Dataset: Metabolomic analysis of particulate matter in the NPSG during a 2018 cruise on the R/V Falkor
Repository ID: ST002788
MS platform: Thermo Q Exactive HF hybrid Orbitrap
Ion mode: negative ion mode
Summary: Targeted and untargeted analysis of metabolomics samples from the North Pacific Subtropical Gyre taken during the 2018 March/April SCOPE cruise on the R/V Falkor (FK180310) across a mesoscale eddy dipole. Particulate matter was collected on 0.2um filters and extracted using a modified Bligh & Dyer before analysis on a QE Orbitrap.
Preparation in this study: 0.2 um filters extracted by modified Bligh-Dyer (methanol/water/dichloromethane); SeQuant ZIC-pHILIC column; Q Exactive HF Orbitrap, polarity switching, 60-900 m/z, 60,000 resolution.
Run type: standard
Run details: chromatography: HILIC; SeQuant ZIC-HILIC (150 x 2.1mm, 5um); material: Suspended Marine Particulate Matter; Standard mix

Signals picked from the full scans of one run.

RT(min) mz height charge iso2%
1.35 163.062 3.2e5 - -
1.35 172.062 2.4e5 - -
1.35 90.009 1.9e5 - -
1.35 187.062 1.9e5 - -
1.36 68.013 4.2e5 - -
1.36 66.009 1.9e5 - -
1.36 162.066 1.3e5 - -
1.36 134.071 1.2e5 - -
1.36 93.008 1.2e5 - -
1.38 61.009 1.8e5 - -
1.38 132.983 1.5e5 - -
1.38 128.034 1.1e5 - -
1.38 275.150 8.6e4 - -
1.40 206.937 1.1e5 - -
1.41 227.129 8.8e4 - -
1.43 102.055 9.7e4 - -
1.44 60.979 1.4e5 - -
1.46 146.024 7.7e4 - -
1.46 259.920 7.5e4 - -
1.47 311.169 2.1e5 - -
1.47 60.957 2.0e5 - -
1.47 134.960 1.0e5 - -
1.49 165.077 1.4e5 - -
1.49 263.114 1.0e5 - -
1.49 273.098 8.3e4 - -
1.50 297.153 1.4e5 - -
1.50 99.019 1.3e5 - -
1.50 229.108 1.0e5 - -
1.52 545.102 3.4e5 - -
1.52 169.097 1.1e5 - -
1.53 378.874 1.1e5 - -
1.53 182.955 1.0e5 - -
1.53 331.177 9.3e4 - -
1.53 299.150 8.8e4 - -
1.55 373.187 1.1e5 - -
1.55 154.946 7.9e4 - -
1.57 227.368 1.8e5 - -
1.57 307.140 9.8e4 - -
1.58 198.078 2.5e5 - -
1.60 413.077 3.8e5 - -
1.60 241.108 1.2e5 - -
1.60 157.086 8.1e4 - -
1.61 562.874 1.2e5 - -
1.61 227.129 9.6e4 - -
1.63 133.051 3.1e5 - -
1.63 134.071 1.2e5 - -
1.63 125.899 9.4e4 - -
1.64 187.061 1.1e5 - -
1.64 220.178 1.1e5 - -
1.64 165.077 1.0e5 - -
1.64 182.955 8.9e4 - -
1.64 199.097 7.6e4 - -
1.66 111.019 1.3e5 - -
1.66 113.060 1.2e5 - -
1.66 210.059 1.1e5 - -
1.66 238.948 8.8e4 - -
1.67 61.027 2.8e5 - -
1.67 214.080 7.9e4 - -
1.67 96.959 7.8e4 - -
1.69 158.007 1.1e5 - -
1.70 293.176 1.8e5 - -
1.70 239.140 1.4e5 - -
1.70 287.114 1.0e5 - -
1.72 140.977 2.3e5 - -
1.72 141.965 1.3e5 - -
1.72 142.962 1.3e5 - -
1.72 61.004 1.3e5 - -
1.72 301.166 9.6e4 - -
1.72 99.925 9.3e4 - -
1.74 311.169 9.7e4 - -
1.74 138.019 6.9e4 - -
1.75 61.036 2.0e5 - -
1.75 171.138 2.0e5 - -
1.75 275.150 1.2e5 - -
1.75 169.097 9.9e4 - -
1.77 66.009 1.7e5 - -
1.77 154.086 1.0e5 - -
1.78 60.980 1.3e5 - -
1.78 60.974 1.3e5 - -
1.78 418.866 1.2e5 - -
1.80 375.203 1.1e5 - -
1.81 347.172 1.4e5 - -
1.81 96.056 1.2e5 - -
1.81 241.108 1.1e5 - -
1.81 125.899 7.9e4 - -
1.83 60.967 4.2e5 - -
1.83 227.367 2.0e5 - -
1.83 103.039 8.2e4 - -
1.84 136.076 1.5e5 - -
1.84 307.140 9.6e4 - -
1.86 61.017 4.2e5 - -
1.86 61.027 2.6e5 - -
1.86 101.023 1.4e5 - -
1.88 60.869 3.2e5 - -
1.88 151.023 1.5e5 - -
1.88 61.010 1.3e5 - -
1.88 562.874 1.2e5 - -
1.88 303.145 1.1e5 - -
1.89 60.957 3.1e5 - -
1.89 303.034 3.1e5 - -
